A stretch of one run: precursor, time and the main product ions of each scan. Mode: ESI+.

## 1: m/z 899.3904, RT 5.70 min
m/e	Relative
899.3937	100
897.4279	32
896.4135	13
839.3745	14
717.3574	16
659.2700	13
479.2445	16
338.2226	17
221.1291	17
209.1286	19

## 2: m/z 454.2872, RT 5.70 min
m/e	Relative
452.3102	11
452.2033	9
430.1982	11
417.1768	11
339.1465	10
314.2799	32
313.2740	100
213.0640	9
199.1708	12
145.1126	9

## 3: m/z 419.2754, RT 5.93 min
m/e	Relative
419.2729	100
417.2629	6
415.1822	8
405.3256	4
297.2043	4
177.1603	17
174.1332	4
121.0985	5
93.0733	7
79.0569	5

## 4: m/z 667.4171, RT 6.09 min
m/e	Relative
665.7591	59
665.4286	45
664.4492	27
291.2266	23
247.2089	35
221.1366	39
177.1125	49
147.0787	22
133.0843	100
89.0589	74

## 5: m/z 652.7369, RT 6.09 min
m/e	Relative
652.7347	51
651.0728	29
650.7495	42
645.0649	29
188.0994	34
177.1115	65
133.0832	100
124.0804	32
102.0644	29
89.0570	79

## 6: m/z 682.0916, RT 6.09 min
m/e	Relative
682.0883	55
680.4316	44
680.0996	45
451.2348	23
407.2033	22
177.1103	33
166.0887	23
144.0748	22
133.0844	100
89.0578	63

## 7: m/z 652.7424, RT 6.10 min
m/e	Relative
652.7338	62
651.0803	75
650.7492	81
407.2026	26
291.2315	23
221.1372	28
177.1106	45
133.0841	100
89.0572	86
85.0993	29

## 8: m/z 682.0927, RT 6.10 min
m/e	Relative
682.0860	72
680.4287	53
680.0977	68
674.4321	20
247.2025	26
221.1360	42
177.1104	40
166.0885	31
133.0834	96
89.0581	100

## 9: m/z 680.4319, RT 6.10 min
m/e	Relative
680.4319	58
677.4146	34
674.7505	24
451.2286	32
247.2019	40
177.1107	67
133.0830	100
102.0664	30
89.0579	94
85.1002	28

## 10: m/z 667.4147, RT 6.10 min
m/e	Relative
667.4108	94
665.7540	66
665.4243	69
291.2296	35
247.2044	51
221.1363	48
188.1011	26
177.1106	67
133.0839	100
89.0570	98

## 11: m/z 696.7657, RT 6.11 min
m/e	Relative
696.7649	68
695.1075	93
694.7718	47
637.3239	57
577.2974	29
247.2038	28
177.1127	41
133.0838	100
89.0574	63
85.0994	30

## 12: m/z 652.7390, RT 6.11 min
m/e	Relative
652.7345	100
651.0799	86
650.7489	80
645.0737	27
495.2533	24
291.2298	31
221.1358	37
177.1098	60
133.0834	65
89.0576	72

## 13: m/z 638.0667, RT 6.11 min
m/e	Relative
638.0617	71
636.4066	59
636.0726	50
495.2541	35
247.2048	40
221.1369	30
177.1100	38
133.0838	96
89.0577	100
87.0421	34

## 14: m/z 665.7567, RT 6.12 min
m/e	Relative
665.7559	77
664.1047	36
660.0812	23
659.7410	30
291.2277	22
247.2050	43
221.1367	28
177.1091	63
133.0842	100
89.0583	89

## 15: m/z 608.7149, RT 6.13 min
m/e	Relative
608.7058	68
607.0531	37
606.7205	31
291.2304	28
221.1380	28
177.1102	66
133.0834	100
121.0626	21
89.0573	72
85.0990	27

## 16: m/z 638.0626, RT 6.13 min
m/e	Relative
638.0592	78
636.4045	57
636.0739	45
291.2310	50
247.2035	29
177.1089	68
133.0836	85
121.0631	31
89.0580	100
85.0992	37

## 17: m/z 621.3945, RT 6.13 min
m/e	Relative
621.3943	34
616.0571	25
615.7195	28
247.2035	34
221.1357	34
177.1105	67
133.0840	100
121.0621	24
89.0574	93
85.0990	30

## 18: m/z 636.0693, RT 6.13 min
m/e	Relative
636.0722	37
451.2289	26
291.2298	29
247.2036	27
177.1113	64
144.0752	20
133.0829	100
121.0619	27
89.0570	93
87.0423	22

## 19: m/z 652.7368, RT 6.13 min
m/e	Relative
652.7343	71
651.0828	66
650.7460	59
645.4037	27
291.2263	26
221.1343	24
177.1097	44
133.0840	100
121.0623	35
89.0571	60

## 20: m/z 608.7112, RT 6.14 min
m/e	Relative
608.7068	68
607.0551	39
606.7181	30
221.1369	28
177.1100	62
133.0836	100
127.1455	27
89.0577	71
87.0421	30
85.0987	28

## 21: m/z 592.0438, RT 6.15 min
m/e	Relative
592.0413	20
291.2290	16
247.2034	23
221.1384	22
177.1091	42
165.0905	16
133.0835	100
121.0627	29
89.0575	71
85.0991	20

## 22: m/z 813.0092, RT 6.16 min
m/e	Relative
813.0103	100
811.0350	58
810.5335	66
291.2282	18
247.2036	16
221.1372	10
177.1100	19
133.0838	41
89.0582	34
87.0415	10

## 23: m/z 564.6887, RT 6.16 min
m/e	Relative
451.2303	28
291.2325	28
247.2046	31
221.1367	25
199.1237	27
177.1097	57
133.0839	96
121.0619	46
89.0575	100
85.0994	34

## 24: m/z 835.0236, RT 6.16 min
m/e	Relative
835.0214	86
833.0481	79
832.5474	94
291.2313	20
247.2026	26
227.1987	100
177.1109	28
175.0927	13
133.0836	63
89.0569	51

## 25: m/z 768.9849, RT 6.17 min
m/e	Relative
768.9855	100
767.0112	61
766.5084	62
291.2300	16
247.2037	17
227.1972	11
221.1361	14
177.1101	22
133.0844	38
89.0579	26

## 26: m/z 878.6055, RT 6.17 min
m/e	Relative
878.6057	42
877.0749	8
876.5768	8
861.5806	3
247.2035	3
228.2030	10
227.1989	100
177.1097	5
133.0843	17
89.0573	8

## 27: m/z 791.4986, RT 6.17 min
m/e	Relative
791.5010	38
789.5220	16
789.0211	31
788.5204	23
247.2043	15
228.2027	14
227.1990	100
177.1110	14
133.0838	32
89.0578	28

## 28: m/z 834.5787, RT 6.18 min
m/e	Relative
834.5789	83
833.0466	14
832.5481	15
817.5532	4
291.2322	2
228.2018	17
227.1990	100
177.1104	8
133.0841	14
89.0578	14

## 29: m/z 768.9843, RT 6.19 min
m/e	Relative
768.9872	86
767.4659	17
767.0071	48
766.5062	63
291.2297	21
247.2034	23
227.1986	100
177.1101	27
133.0842	59
89.0575	41

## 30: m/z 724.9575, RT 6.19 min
m/e	Relative
724.9576	79
722.9851	43
722.4818	46
291.2308	25
247.2055	18
227.1988	100
177.1109	36
133.0843	47
89.0575	47
87.0426	16

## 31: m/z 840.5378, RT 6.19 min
m/e	Relative
840.5384	100
839.0089	3
838.5073	6
838.0076	11
837.5019	13
836.5887	3
228.2029	5
227.1987	5
133.0842	3
89.0578	3

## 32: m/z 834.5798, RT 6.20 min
m/e	Relative
834.5806	45
833.0494	3
832.5462	4
817.5540	4
228.2030	13
227.1992	100
177.1097	4
133.0844	12
89.0580	10

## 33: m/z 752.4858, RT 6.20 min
m/e	Relative
752.4858	100
750.9556	3
750.4520	6
749.9518	13
749.4484	15
551.3018	3
227.1992	3
177.1125	2
133.0842	4
89.0578	2

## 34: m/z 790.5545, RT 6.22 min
m/e	Relative
790.5546	43
789.0213	3
788.5238	4
773.5282	3
228.2027	14
227.1994	100
177.1095	3
133.0844	9
89.0574	7

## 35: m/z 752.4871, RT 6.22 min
m/e	Relative
752.4869	100
750.9593	1
750.4541	2
749.9523	6
749.4512	7
551.3042	3
228.2030	3
227.1998	4
133.0849	2
89.0578	2

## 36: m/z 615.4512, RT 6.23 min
m/e	Relative
615.4517	20
598.4236	6
597.4218	19
228.2026	16
227.1994	100
177.1108	4
133.0838	7
89.0580	6

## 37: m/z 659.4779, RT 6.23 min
m/e	Relative
659.4784	15
642.4515	3
641.4475	8
228.2030	15
227.1997	100
177.1110	3
133.0842	6
89.0580	7

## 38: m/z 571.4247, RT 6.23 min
m/e	Relative
571.4247	9
554.3992	4
553.3953	14
228.2030	14
227.1994	100
177.1106	3
133.0842	5
89.0577	6

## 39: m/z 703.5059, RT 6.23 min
m/e	Relative
703.5050	16
686.4764	3
685.4738	7
228.2024	16
227.1995	100
177.1106	3
133.0841	8
89.0579	7

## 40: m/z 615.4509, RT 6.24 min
m/e	Relative
615.4508	18
598.4246	5
597.4213	17
228.2028	14
227.1995	100
177.1109	3
133.0842	6
89.0579	5

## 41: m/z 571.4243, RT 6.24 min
m/e	Relative
571.4236	9
554.3986	4
553.3945	12
228.2032	15
227.1994	100
177.1105	2
133.0839	4
89.0578	4

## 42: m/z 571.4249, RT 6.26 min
m/e	Relative
571.4247	13
554.3985	6
553.3948	20
228.2024	15
227.1993	100
177.1109	3
133.0841	5
89.0580	4

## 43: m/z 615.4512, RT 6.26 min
m/e	Relative
615.4511	13
598.4254	4
597.4205	13
228.2031	15
227.1995	100
177.1108	2
133.0843	6
89.0581	5

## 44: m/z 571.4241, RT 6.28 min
m/e	Relative
571.4238	8
554.3972	5
553.3959	13
228.2026	14
227.1994	100
133.0841	4
89.0579	4

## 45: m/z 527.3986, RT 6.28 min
m/e	Relative
527.3969	5
510.3716	5
509.3683	16
228.2025	16
227.1993	100
133.0843	4
89.0582	3

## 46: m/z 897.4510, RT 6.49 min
m/e	Relative
897.4544	100
895.4653	78
893.4578	15
838.4356	14
837.4159	12
777.3992	9
775.4159	10
717.3900	12
657.3563	9
597.3434	11

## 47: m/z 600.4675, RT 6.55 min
m/e	Relative
600.4724	100
597.3671	14
583.4442	68
574.9930	15
239.1298	17
177.1133	35
144.0789	12
133.0833	46
89.0580	75
87.0420	16

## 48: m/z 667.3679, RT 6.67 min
m/e	Relative
667.3658	100
665.3948	14
607.3492	23
605.3604	13
547.3300	17
487.2961	14
427.2842	8
325.2716	19
133.0834	8
89.0553	9

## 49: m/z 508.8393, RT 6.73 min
m/e	Relative
507.2964	45
506.8083	11
500.3207	9
256.2332	12
255.2300	100
177.1147	10
155.1001	11
144.0787	10
133.0839	13
89.0558	14

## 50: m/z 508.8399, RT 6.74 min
m/e	Relative
507.2975	19
447.2703	6
256.2355	8
255.2304	100
227.1974	7
221.1387	5
188.1026	6
177.1116	7
133.0858	10
89.0583	6

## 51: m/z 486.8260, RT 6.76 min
m/e	Relative
485.3138	11
484.3406	6
484.3132	5
478.3077	6
256.2312	16
255.2296	100
211.2021	6
177.1123	13
133.0830	9
89.0598	4

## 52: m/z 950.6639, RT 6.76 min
m/e	Relative
950.6608	39
948.5929	3
947.5520	3
933.6338	3
533.3118	3
256.2340	16
255.2300	100
177.1137	5
133.0845	12
89.0577	8

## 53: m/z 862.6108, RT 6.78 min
m/e	Relative
862.6125	44
845.5922	2
256.2345	22
255.2304	100
177.1101	4
133.0846	10
89.0590	7

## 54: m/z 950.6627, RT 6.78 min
m/e	Relative
950.6644	43
948.5898	5
948.5174	3
947.5572	3
299.2626	6
256.2315	13
255.2306	100
221.1350	3
133.0867	5
89.0563	5

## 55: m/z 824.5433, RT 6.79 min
m/e	Relative
824.5432	100
821.5876	1
820.5861	4
595.3302	2
257.2429	1
256.2344	4
255.2307	5

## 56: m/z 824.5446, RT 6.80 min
m/e	Relative
824.5443	100
821.5917	1
820.5946	4
595.3361	3
257.2376	1
256.2362	5
255.2302	6

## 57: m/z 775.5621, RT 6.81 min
m/e	Relative
775.5623	16
757.5327	5
256.2344	17
255.2308	100
177.1095	3
133.0831	7
89.0579	6

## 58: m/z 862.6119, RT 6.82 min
m/e	Relative
862.6123	38
845.5872	4
256.2352	16
255.2308	100
177.1098	3
133.0843	8
89.0571	7

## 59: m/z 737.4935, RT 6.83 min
m/e	Relative
737.4943	11
735.4870	100

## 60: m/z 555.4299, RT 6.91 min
m/e	Relative
555.4286	7
538.4016	5
537.4000	15
257.2380	2
256.2346	18
255.2309	100
133.0856	3
89.0581	3

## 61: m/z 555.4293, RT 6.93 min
m/e	Relative
555.4287	6
538.4031	5
537.3992	14
256.2336	17
255.2304	100
133.0838	3
89.0577	3

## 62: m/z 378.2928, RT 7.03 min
m/e	Relative
376.3112	9
376.2813	12
332.8179	7
256.2395	25
255.2313	100
227.1992	9
227.1760	8
173.1258	7
163.1465	10
91.0508	8

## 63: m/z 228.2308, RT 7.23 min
m/e	Relative
228.2287	100
203.9020	5
196.1186	6
170.0379	6
115.0690	6
109.0949	6
97.0654	8
95.0834	6
85.0724	5

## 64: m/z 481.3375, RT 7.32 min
m/e	Relative
479.3376	52
284.2686	8
283.2614	100
211.0879	6
206.0519	5
199.1223	6
177.1120	15
133.0843	31
100.9855	6
89.0569	40

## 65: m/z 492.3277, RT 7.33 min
m/e	Relative
377.2227	4
284.2618	23
283.2615	100
281.2434	6
239.2311	7
232.1270	5
171.1364	33
164.1047	5
133.0860	20
89.0572	17

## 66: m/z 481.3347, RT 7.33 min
m/e	Relative
479.3317	16
284.2674	17
283.2625	100
178.1142	3
177.1111	8
146.0920	3
133.0833	19
123.1147	4
111.0732	3
89.0563	16

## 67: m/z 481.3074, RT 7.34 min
m/e	Relative
481.3059	100
479.3337	9
470.3100	3
284.2665	18
283.2613	75
239.2345	4
177.1091	5
166.0833	3
133.0851	19
89.0583	15

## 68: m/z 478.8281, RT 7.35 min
m/e	Relative
351.2025	4
284.2657	17
283.2616	100
239.2302	6
221.1412	4
210.1110	4
177.1101	4
144.8575	4
133.0865	12
89.0582	6

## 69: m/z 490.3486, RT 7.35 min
m/e	Relative
407.3746	4
339.2714	5
329.2400	6
285.2717	6
284.2653	33
283.2601	100
178.1143	4
171.1331	9
133.0844	14
89.0573	8

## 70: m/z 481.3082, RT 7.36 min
m/e	Relative
481.3060	100
479.3349	3
470.8176	2
284.2665	15
283.2618	58
239.2391	3
199.1229	3
177.1103	7
133.0850	6
89.0579	11

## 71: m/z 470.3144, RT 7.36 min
m/e	Relative
467.5351	6
403.2830	5
284.2641	15
283.2619	100
239.2323	9
166.0878	6
121.1061	4
109.0994	4
89.0643	6
85.1013	7

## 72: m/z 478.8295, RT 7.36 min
m/e	Relative
470.3156	8
377.2111	6
285.2599	4
284.2640	20
283.2621	100
177.1141	6
133.0850	12
95.0858	4
89.0576	18
85.1010	5

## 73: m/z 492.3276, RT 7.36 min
m/e	Relative
487.3199	3
373.2085	4
284.2656	14
283.2608	100
281.6881	4
239.2323	5
171.1319	8
133.0844	10
89.0572	13
85.0981	7

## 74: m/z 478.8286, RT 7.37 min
m/e	Relative
470.8216	4
284.2638	25
283.2623	100
239.2304	6
232.1295	3
227.2039	3
177.1073	6
133.0869	7
98.9836	3
89.0582	15

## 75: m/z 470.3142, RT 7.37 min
m/e	Relative
470.3142	22
468.3284	7
403.2863	8
284.2648	25
283.2624	100
283.2141	10
239.2330	10
144.0744	8
95.0856	6
89.0578	8

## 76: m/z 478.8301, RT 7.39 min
m/e	Relative
476.3868	7
467.8433	5
284.2649	24
283.2637	100
251.0809	5
199.1261	6
166.0887	6
139.1057	6
133.0844	26
98.9799	6

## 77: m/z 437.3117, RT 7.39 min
m/e	Relative
435.3133	7
435.2740	6
318.1993	8
285.2647	7
284.2654	14
283.2617	100
109.1018	6
98.9817	21
95.0832	6
89.0566	21

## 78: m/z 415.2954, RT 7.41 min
m/e	Relative
293.1553	12
284.2658	19
283.2647	100
257.1910	12
239.2298	14
233.1916	14
177.1102	14
137.0952	11
133.0854	42
89.0576	30

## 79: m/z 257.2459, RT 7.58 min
m/e	Relative
257.2428	100
239.1533	20
199.1702	8
109.0933	7
103.0723	13
97.1040	7
97.0648	7
89.0579	28
85.0980	17
83.0818	10

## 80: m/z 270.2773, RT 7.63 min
m/e	Relative
270.2780	100
268.2969	2

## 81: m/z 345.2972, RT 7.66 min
m/e	Relative
326.2646	10
325.3362	7
284.2694	31
283.2610	100
265.1583	7
240.2390	14
149.0630	9
113.0556	9
110.1014	6
97.1044	10

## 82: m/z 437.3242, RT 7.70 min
m/e	Relative
437.3246	100
417.2473	3
302.2059	3
229.9938	3
217.1956	3
177.1129	3
153.0185	3
116.9938	4
102.0647	3
98.9815	36

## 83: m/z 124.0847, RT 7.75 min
m/e	Relative
124.0864	100
124.0346	5
123.0922	14

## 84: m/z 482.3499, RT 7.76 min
m/e	Relative
482.3547	100
480.5477	6
472.9511	4
237.0703	4
228.1608	4
133.0994	7
129.0917	5
117.0940	5
97.0994	4
89.0580	8

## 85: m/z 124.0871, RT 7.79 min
m/e	Relative
124.0855	100
83.0582	14

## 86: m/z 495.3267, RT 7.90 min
m/e	Relative
495.3214	100
313.2961	5
312.2970	24
311.2939	86
267.2643	5
221.1370	10
177.1087	14
155.0961	4
133.0844	23
89.0581	18

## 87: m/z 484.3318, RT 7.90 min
m/e	Relative
464.4124	3
312.2987	12
311.2929	100
267.2654	3
188.1076	8
177.1153	4
166.0858	6
133.0820	7
123.1147	7
109.0979	4

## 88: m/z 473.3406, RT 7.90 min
m/e	Relative
471.3330	19
470.3545	8
312.2979	50
311.2934	100
227.1999	17
221.1391	11
177.1106	12
133.0828	18
89.0576	26
87.0446	9

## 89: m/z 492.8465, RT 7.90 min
m/e	Relative
312.2965	20
312.2549	4
311.2933	100
227.1976	6
199.1241	4
178.1138	5
177.1099	15
171.1439	5
133.0836	14
89.0574	19

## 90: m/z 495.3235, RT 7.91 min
m/e	Relative
495.3238	100
493.3592	2
312.2995	12
311.2934	71
221.1420	4
199.1217	4
177.1110	8
155.0970	3
133.0836	13
89.0575	11

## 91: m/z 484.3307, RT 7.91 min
m/e	Relative
482.3397	4
481.2549	5
333.1884	6
313.2982	7
312.2957	29
311.2929	100
267.2661	9
166.0891	8
149.1316	4
85.0988	6

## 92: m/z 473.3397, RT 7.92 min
m/e	Relative
471.3314	13
312.2991	35
311.2914	100
311.2491	5
227.1967	8
177.1103	7
171.1356	10
133.0835	25
89.0575	19
85.1017	7

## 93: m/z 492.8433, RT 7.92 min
m/e	Relative
484.3439	5
312.2934	18
311.2934	100
309.1958	5
267.2681	6
177.1110	5
146.0883	5
133.0814	9
89.0580	35
87.0408	6

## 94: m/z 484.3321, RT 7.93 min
m/e	Relative
481.3496	8
333.1820	5
312.2952	32
311.2930	100
227.1972	5
188.1024	6
177.1117	7
171.1341	7
133.0869	6
89.0575	10

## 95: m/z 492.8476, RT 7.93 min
m/e	Relative
313.2970	6
312.2990	21
311.2933	100
267.2663	6
177.1090	10
133.0829	16
125.1177	5
109.1019	5
89.0582	16
85.0997	5

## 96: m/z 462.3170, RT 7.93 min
m/e	Relative
383.3237	17
312.3023	49
311.2945	100
267.2738	24
221.1359	14
164.0354	12
151.1403	14
144.0792	12
133.0854	15
89.0591	39

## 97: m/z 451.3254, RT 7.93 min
m/e	Relative
312.2999	39
311.2918	100
228.2016	8
227.2002	18
183.1779	9
177.1127	30
171.1361	11
164.0810	8
133.0840	55
89.0579	32

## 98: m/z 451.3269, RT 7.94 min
m/e	Relative
313.3069	8
312.2975	25
311.2929	100
221.1323	9
183.1693	12
177.1091	15
171.1406	8
133.0854	23
131.0687	9
89.0565	51

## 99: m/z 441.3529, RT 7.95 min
m/e	Relative
441.3582	100
439.7925	4
424.1961	4
312.3127	5
311.2930	8
303.3171	5
184.2021	4
95.0821	5
89.0573	9
87.0387	5

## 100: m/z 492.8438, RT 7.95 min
m/e	Relative
484.2246	9
392.7841	18
312.2951	20
311.2941	100
291.0155	7
188.1097	9
175.0977	7
133.0867	6
117.0891	6
89.0594	16

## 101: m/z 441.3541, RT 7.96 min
m/e	Relative
441.3517	100
439.3091	5
438.5075	11
312.2975	4
311.2849	4
193.1915	4
177.1116	5
133.0824	6
87.0426	8
81.0653	7

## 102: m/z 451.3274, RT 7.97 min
m/e	Relative
312.3076	16
311.2930	100
265.1584	9
227.1977	15
177.1124	21
133.0825	20
98.9816	16
97.0991	10
89.0588	19
81.0668	18

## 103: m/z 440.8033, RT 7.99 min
m/e	Relative
439.2293	22
438.5049	43
438.4612	25
350.2901	24
338.3387	47
312.2995	22
311.2993	100
232.0062	24
188.0489	24
97.0994	33

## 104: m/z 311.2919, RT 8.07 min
m/e	Relative
311.2944	100
309.3218	1
309.0395	2
275.1923	1
262.8284	1
238.1669	1
130.1153	2
125.1292	1
97.0991	2
83.0828	1

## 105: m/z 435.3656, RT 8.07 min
m/e	Relative
421.3270	5
312.3086	10
311.2879	6
283.2631	11
211.0006	9
172.9905	6
116.9934	5
116.9497	5
113.1358	6
98.9835	100

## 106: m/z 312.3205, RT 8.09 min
m/e	Relative
312.3237	100
310.3054	4
303.8829	8
215.8693	4
131.0870	4
128.0585	4
110.1229	4
97.0997	5
88.0748	6
85.0986	9

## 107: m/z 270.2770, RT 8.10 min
m/e	Relative
270.2787	100
252.2645	10
154.0812	6
85.0971	7

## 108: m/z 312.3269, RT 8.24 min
m/e	Relative
312.3279	100
310.2846	6
307.1560	7
259.2386	6
256.2225	6
228.9973	8
216.8745	5
177.1593	6
133.0880	7
103.8854	10

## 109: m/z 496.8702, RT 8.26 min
m/e	Relative
494.5643	100
494.3555	11
373.2180	16
268.1687	10
247.0579	9
243.1500	9
221.1429	15
177.1101	14
149.1208	9
97.1014	10

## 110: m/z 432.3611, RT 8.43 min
m/e	Relative
432.3656	13
267.1718	11
214.9863	7
213.0042	10
191.1067	14
164.0794	7
137.0925	7
116.9950	9
109.1018	7
98.9829	100

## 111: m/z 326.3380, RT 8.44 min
m/e	Relative
285.2957	13
284.2977	100
266.0484	8
226.2005	5
208.8851	7
159.1156	8
107.0692	6
97.0997	6
88.0443	6

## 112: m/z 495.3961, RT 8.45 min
m/e	Relative
425.2159	57
375.2455	67
359.2039	63
339.3399	59
290.9666	76
267.1748	100
167.1860	61
98.9775	88
89.0568	78
87.0431	59

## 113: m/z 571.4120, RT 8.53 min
m/e	Relative
571.4171	16
569.4010	100
568.3859	8
231.1958	18
214.1552	20
175.1284	13
173.1500	31
117.0905	23
115.1111	29
81.0288	15

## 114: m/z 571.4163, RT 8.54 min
m/e	Relative
571.4110	19
569.4012	100
233.1727	15
214.1536	17
185.1331	20
175.1303	15
173.1524	34
117.0881	15
115.1111	35
81.0286	32

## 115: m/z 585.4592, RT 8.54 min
m/e	Relative
583.9028	18
583.8009	12
583.4049	34
582.9066	100
582.8616	16
582.4056	97
543.3683	9
199.1307	11
117.0899	13
81.0722	9

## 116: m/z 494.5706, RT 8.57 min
m/e	Relative
491.5318	18
433.3651	22
428.0992	21
227.2028	21
225.1269	20
177.1073	29
145.0999	19
119.0879	23
116.9962	25
98.9816	100

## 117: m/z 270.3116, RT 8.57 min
m/e	Relative
253.2130	100

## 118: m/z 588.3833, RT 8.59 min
m/e	Relative
588.3834	87
586.4259	14
585.9039	15
585.4504	20
545.0194	16
325.2160	15
228.2037	23
227.1997	100
203.1330	14
199.1651	15

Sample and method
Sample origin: Homo sapiens
MS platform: maXis
Study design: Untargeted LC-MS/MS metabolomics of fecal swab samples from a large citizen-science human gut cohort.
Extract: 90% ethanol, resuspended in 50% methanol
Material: feces
Clinical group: unhealthy (not otherwise specified)
Study: AmericanGut3K dataset
Tags: Fecal
